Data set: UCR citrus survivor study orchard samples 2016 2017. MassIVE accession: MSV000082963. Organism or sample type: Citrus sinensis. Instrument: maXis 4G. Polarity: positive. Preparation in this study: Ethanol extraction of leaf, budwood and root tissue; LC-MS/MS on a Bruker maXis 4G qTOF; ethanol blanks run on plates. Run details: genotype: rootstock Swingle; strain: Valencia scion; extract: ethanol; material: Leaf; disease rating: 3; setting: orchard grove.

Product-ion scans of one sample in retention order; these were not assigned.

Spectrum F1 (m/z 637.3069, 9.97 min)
147.1118 | 7; 213.0623 | 4; 254.1109 | 7; 257.0527 | 4; 290.8365 | 5; 337.0241 | 12; 338.0353 | 7; 393.0409 | 7; 393.0808 | 19; 394.0861 | 4; 451.2439 | 4; 525.1872 | 9; 526.1732 | 4; 535.8063 | 4; 537.7926 | 3; 545.7592 | 3; 561.2369 | 4; 575.3232 | 4; 580.9529 | 4; 581.2505 | 37; 582.2472 | 7; 583.2832 | 4; 591.9023 | 3; 604.4554 | 3; 606.8339 | 4; 608.4654 | 3; 633.7551 | 3; 637.3086 | 100

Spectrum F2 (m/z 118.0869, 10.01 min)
100.0375 | 5; 118.0853 | 100

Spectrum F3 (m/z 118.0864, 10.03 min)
94.9454 | 5; 118.0850 | 100

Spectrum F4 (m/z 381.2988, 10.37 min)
130.9974 | 7; 165.0952 | 7; 173.0654 | 6; 211.8548 | 4; 254.8797 | 4; 257.0833 | 4; 259.0981 | 8; 272.9863 | 6; 273.9067 | 6; 274.8096 | 5; 310.8977 | 4; 313.1409 | 7; 327.0910 | 5; 333.8088 | 5; 335.0720 | 4; 337.0269 | 7; 338.3485 | 8; 341.2425 | 7; 341.3208 | 4; 353.1547 | 7; 354.2250 | 6; 357.3980 | 4; 368.8802 | 7; 371.8817 | 8; 372.7759 | 4; 373.2873 | 14; 379.0630 | 7; 381.2957 | 100

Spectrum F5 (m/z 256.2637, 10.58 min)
84.0781 | 17; 111.1209 | 23; 117.9627 | 19; 145.0696 | 32; 161.0605 | 18; 172.9170 | 21; 186.8649 | 19; 188.0478 | 30; 190.0607 | 19; 193.1073 | 33; 201.0643 | 28; 202.0310 | 35; 203.8797 | 18; 205.0472 | 19; 208.9740 | 17; 213.0564 | 22; 217.1270 | 19; 223.1508 | 22; 226.1196 | 22; 227.0667 | 19; 229.0486 | 100; 243.0515 | 19; 244.0463 | 19; 249.9295 | 20; 251.8772 | 47; 252.9307 | 17; 252.9550 | 35; 253.9089 | 24

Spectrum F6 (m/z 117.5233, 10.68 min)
96.5145 | 100; 115.5263 | 100

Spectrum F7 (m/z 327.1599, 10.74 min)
141.0277 | 33; 142.0744 | 52; 147.0448 | 38; 203.0305 | 26; 213.0554 | 43; 226.0592 | 33; 227.0691 | 33; 230.8491 | 26; 233.9045 | 41; 238.8784 | 26; 239.0475 | 36; 239.0700 | 52; 242.2092 | 33; 244.8898 | 43; 245.0486 | 56; 251.9191 | 59; 253.0869 | 62; 259.1013 | 100; 261.8773 | 30; 265.0743 | 48; 267.1252 | 36; 271.0997 | 48; 273.8766 | 49; 281.8982 | 30; 282.3196 | 31; 285.7898 | 28; 295.9723 | 38; 297.1106 | 79

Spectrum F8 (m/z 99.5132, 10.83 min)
88.0055 | 27; 88.0239 | 18; 97.0101 | 100; 97.0273 | 54

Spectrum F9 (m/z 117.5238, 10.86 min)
75.9298 | 86; 76.9317 | 100; 94.9455 | 100

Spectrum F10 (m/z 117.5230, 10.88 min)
76.9333 | 37; 100.1111 | 49; 104.0366 | 100

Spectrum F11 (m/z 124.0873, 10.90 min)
113.0336 | 1; 124.0873 | 100

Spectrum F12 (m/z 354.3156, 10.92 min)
75.0247 | 14; 77.0052 | 18; 79.0215 | 17; 80.9439 | 10; 95.0131 | 13; 111.0489 | 13; 115.9641 | 9; 124.0922 | 12; 125.1316 | 12; 131.0026 | 10; 131.0906 | 10; 138.0149 | 8; 147.0806 | 9; 177.1386 | 14; 231.2122 | 8; 242.8418 | 12; 270.9203 | 10; 295.2776 | 11; 310.8665 | 10; 323.1875 | 11; 324.1221 | 11; 331.3010 | 72; 331.8489 | 6; 346.8694 | 10; 349.0581 | 11; 350.3132 | 11; 354.3174 | 100

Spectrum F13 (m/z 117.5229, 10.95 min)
85.9504 | 46; 94.9460 | 100; 98.9588 | 38; 114.0261 | 46

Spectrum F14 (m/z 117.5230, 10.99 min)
94.9424 | 55; 97.9527 | 100; 114.0207 | 77

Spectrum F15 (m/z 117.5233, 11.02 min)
91.0375 | 83; 92.9510 | 54; 94.9429 | 100

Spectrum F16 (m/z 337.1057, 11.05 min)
87.9790 | 10; 116.9896 | 7; 162.9937 | 7; 185.8869 | 6; 190.9032 | 7; 240.0918 | 5; 252.8461 | 10; 262.1753 | 6; 280.8390 | 5; 281.0676 | 8; 294.9364 | 4; 297.1033 | 7; 308.8624 | 11; 310.0648 | 7; 313.8657 | 7; 321.2895 | 7; 328.8571 | 9; 329.3917 | 13; 337.1020 | 100

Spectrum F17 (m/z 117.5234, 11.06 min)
116.9705 | 100; 117.0683 | 35; 117.9620 | 80

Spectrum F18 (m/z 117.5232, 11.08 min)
116.9533 | 29; 116.9700 | 62; 117.0682 | 20; 117.9596 | 100

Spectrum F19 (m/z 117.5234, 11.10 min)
76.9337 | 100; 115.9634 | 85

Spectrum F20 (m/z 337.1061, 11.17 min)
155.1783 | 8; 162.8987 | 8; 219.1072 | 4; 244.8912 | 8; 252.9096 | 9; 256.2643 | 9; 258.8600 | 10; 267.2167 | 5; 274.8265 | 8; 276.8586 | 10; 288.8347 | 8; 289.8781 | 5; 295.8129 | 9; 306.8664 | 8; 310.8501 | 12; 311.8684 | 4; 311.9792 | 6; 315.1596 | 4; 317.6811 | 10; 317.9362 | 9; 318.0861 | 5; 335.2309 | 13; 335.2628 | 5; 337.1060 | 100

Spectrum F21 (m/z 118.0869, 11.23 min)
74.9380 | 4; 118.0854 | 100

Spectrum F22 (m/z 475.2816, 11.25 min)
80.9479 | 15; 116.0637 | 11; 130.0770 | 10; 162.9083 | 10; 184.8866 | 15; 200.9806 | 12; 201.0549 | 10; 203.0345 | 23; 229.0918 | 18; 245.0837 | 12; 251.0397 | 10; 259.0891 | 11; 282.0784 | 10; 297.1106 | 11; 309.1141 | 11; 313.1437 | 62; 314.1497 | 40; 352.1635 | 19; 364.0813 | 13; 365.8190 | 13; 377.1665 | 9; 409.7671 | 12; 419.2075 | 12; 422.2756 | 10; 427.7667 | 17; 428.7399 | 10; 433.2332 | 9; 475.2885 | 100

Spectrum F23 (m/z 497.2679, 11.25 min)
130.9983 | 8; 210.9230 | 9; 237.1408 | 6; 247.0419 | 7; 253.8405 | 7; 278.8664 | 9; 284.8170 | 13; 285.8134 | 18; 299.8670 | 13; 301.8900 | 9; 322.7818 | 9; 344.9973 | 7; 346.7733 | 16; 353.7222 | 5; 362.0178 | 11; 375.7426 | 7; 408.2168 | 16; 423.7163 | 12; 427.0683 | 7; 435.8218 | 5; 451.0788 | 9; 454.9353 | 5; 457.8501 | 9; 459.0115 | 10; 491.8985 | 15; 494.2638 | 10; 495.4277 | 9; 497.2632 | 100

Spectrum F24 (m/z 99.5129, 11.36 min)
79.0150 | 18; 88.0074 | 43; 88.0222 | 22; 89.0019 | 19; 97.0093 | 100

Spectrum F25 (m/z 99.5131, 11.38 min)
88.0019 | 39; 97.0090 | 100

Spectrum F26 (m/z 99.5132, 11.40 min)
88.0064 | 93; 97.0121 | 100; 97.0302 | 26; 98.0094 | 26

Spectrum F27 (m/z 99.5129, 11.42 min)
78.9993 | 65; 79.0193 | 65; 87.9982 | 51; 98.0062 | 100

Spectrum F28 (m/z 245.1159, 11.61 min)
133.9742 | 8; 136.1443 | 9; 137.9659 | 9; 147.0445 | 11; 171.0451 | 7; 184.0475 | 8; 186.0659 | 6; 187.0353 | 8; 188.0733 | 12; 189.0576 | 7; 199.1427 | 9; 204.1452 | 6; 205.1295 | 10; 205.9964 | 10; 216.1278 | 10; 245.1195 | 100

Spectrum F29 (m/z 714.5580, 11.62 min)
100.0753 | 3; 147.1227 | 3; 165.1638 | 3; 233.2205 | 4; 234.2260 | 3; 245.2241 | 4; 250.2526 | 11; 262.2543 | 100; 263.2595 | 25; 272.2599 | 8; 280.2645 | 10; 293.3487 | 3; 388.2837 | 3; 504.4740 | 5; 505.4814 | 5; 516.4792 | 17; 517.4874 | 11; 518.4751 | 3; 534.4900 | 30; 534.5762 | 3; 535.4891 | 4; 552.4874 | 3; 572.6819 | 3; 693.8720 | 3; 696.4674 | 7; 696.5424 | 36; 697.5409 | 13; 698.5450 | 8

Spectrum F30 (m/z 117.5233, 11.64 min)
94.9428 | 100; 115.9639 | 55

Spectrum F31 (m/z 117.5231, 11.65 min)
76.9348 | 38; 94.9453 | 100; 97.9532 | 38; 115.9595 | 53

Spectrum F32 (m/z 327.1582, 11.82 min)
160.9111 | 16; 192.8766 | 12; 210.8902 | 19; 212.8824 | 14; 228.8892 | 34; 233.8961 | 30; 236.8947 | 12; 238.8643 | 13; 239.0735 | 15; 243.1020 | 18; 245.8815 | 12; 251.9109 | 20; 252.9137 | 17; 256.8919 | 21; 259.1044 | 20; 261.8952 | 34; 263.8901 | 16; 271.0943 | 23; 279.9041 | 21; 280.8984 | 16; 281.9103 | 19; 283.0162 | 12; 284.8152 | 12; 286.8947 | 11; 297.1138 | 13; 301.9480 | 12; 311.1255 | 12; 327.1627 | 100

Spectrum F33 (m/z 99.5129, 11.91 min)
79.0000 | 13; 88.0054 | 19; 88.5067 | 20; 97.0106 | 100; 99.5129 | 52

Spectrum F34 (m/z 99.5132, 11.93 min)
74.9378 | 21; 87.0083 | 27; 88.0042 | 27; 97.0106 | 100; 98.0080 | 26

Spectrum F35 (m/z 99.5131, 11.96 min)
97.0112 | 100; 97.5086 | 24; 98.0082 | 18; 99.5137 | 85

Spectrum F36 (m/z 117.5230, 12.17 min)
74.9379 | 100; 114.0242 | 49

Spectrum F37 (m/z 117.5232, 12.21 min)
76.9280 | 61; 103.9548 | 100

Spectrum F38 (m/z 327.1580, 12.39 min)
192.8774 | 10; 200.8656 | 14; 203.0370 | 9; 210.8837 | 25; 213.0550 | 10; 215.8848 | 15; 228.9113 | 15; 235.9004 | 17; 238.8950 | 11; 240.8855 | 11; 243.1056 | 10; 244.8642 | 14; 256.8868 | 28; 259.0565 | 16; 261.8976 | 100; 262.8946 | 18; 263.8914 | 15; 269.1207 | 12; 279.8040 | 10; 284.8206 | 12; 284.8773 | 10; 285.0793 | 11; 285.1060 | 18; 297.1216 | 17; 303.9154 | 10; 322.9842 | 10; 325.3380 | 10; 327.1570 | 68

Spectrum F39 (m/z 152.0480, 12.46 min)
83.0630 | 7; 92.9049 | 5; 110.0730 | 7; 124.0926 | 7; 126.9699 | 9; 127.0560 | 6; 134.0420 | 4; 135.0903 | 6; 152.0489 | 100

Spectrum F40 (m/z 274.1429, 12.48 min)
89.0784 | 19; 106.0867 | 20; 127.1220 | 28; 135.9275 | 23; 157.0178 | 23; 160.0076 | 16; 172.0734 | 30; 175.0421 | 11; 183.0834 | 34; 190.1167 | 19; 202.0869 | 100; 203.0986 | 22; 224.1105 | 20; 226.0848 | 14; 256.1287 | 20; 256.1664 | 18; 256.2608 | 21; 259.1126 | 15; 272.1606 | 15

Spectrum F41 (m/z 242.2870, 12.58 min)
107.9687 | 10; 114.9552 | 8; 118.9683 | 12; 121.0938 | 13; 131.0480 | 11; 134.0615 | 12; 147.0415 | 16; 158.9685 | 10; 161.0645 | 9; 171.0836 | 8; 173.0609 | 12; 178.9568 | 15; 189.0535 | 11; 201.0644 | 8; 202.1410 | 5; 203.9696 | 11; 208.0643 | 9; 212.0443 | 6; 218.9386 | 9; 225.8949 | 10; 228.8965 | 10; 230.8766 | 8; 238.8808 | 11; 242.2861 | 100

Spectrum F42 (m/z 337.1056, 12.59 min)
194.8914 | 7; 215.8883 | 7; 271.1136 | 4; 278.1052 | 8; 282.8575 | 6; 290.8750 | 7; 300.8115 | 7; 303.3070 | 8; 321.3097 | 7; 327.2675 | 12; 335.1041 | 15; 335.1794 | 11; 337.1057 | 100

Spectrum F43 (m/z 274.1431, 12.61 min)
88.0843 | 14; 93.0723 | 26; 123.9684 | 17; 139.1086 | 12; 146.0617 | 14; 148.0784 | 21; 174.1036 | 15; 190.0885 | 27; 191.8988 | 14; 200.0325 | 15; 202.0894 | 100; 203.9790 | 9; 226.0504 | 14; 229.9409 | 28; 240.8267 | 25; 256.1353 | 38; 257.1327 | 26; 271.8714 | 11; 272.1638 | 18; 274.1432 | 70

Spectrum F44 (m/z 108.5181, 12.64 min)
98.0133 | 100; 107.0134 | 26

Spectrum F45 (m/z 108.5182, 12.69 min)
83.0609 | 33; 97.0073 | 100; 98.9480 | 29

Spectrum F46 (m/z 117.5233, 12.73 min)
74.9376 | 35; 75.9380 | 43; 76.9342 | 41; 94.9471 | 100; 115.9642 | 57

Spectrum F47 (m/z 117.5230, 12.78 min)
76.9305 | 87; 103.9339 | 100

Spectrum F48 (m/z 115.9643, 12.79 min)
92.9468 | 4; 115.9645 | 100

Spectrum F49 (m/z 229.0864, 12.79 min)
80.9495 | 8; 91.9671 | 7; 116.9553 | 8; 119.0704 | 6; 127.9705 | 11; 128.0666 | 8; 129.9685 | 7; 131.0777 | 13; 142.9923 | 9; 147.0902 | 7; 163.9560 | 7; 169.0732 | 12; 171.0856 | 6; 175.0338 | 15; 176.0399 | 7; 181.9782 | 15; 183.0839 | 7; 184.8908 | 11; 186.9796 | 18; 198.0732 | 7; 199.0398 | 8; 201.0529 | 8; 212.0759 | 10; 213.0253 | 6; 213.0564 | 50; 213.1208 | 15; 226.9274 | 6; 229.0879 | 100

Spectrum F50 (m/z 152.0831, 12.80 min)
110.0709 | 6; 124.0873 | 14; 125.1065 | 13; 134.0599 | 9; 135.0603 | 7; 136.0805 | 15; 145.9873 | 11; 152.0822 | 100

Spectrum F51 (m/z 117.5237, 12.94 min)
107.0260 | 100
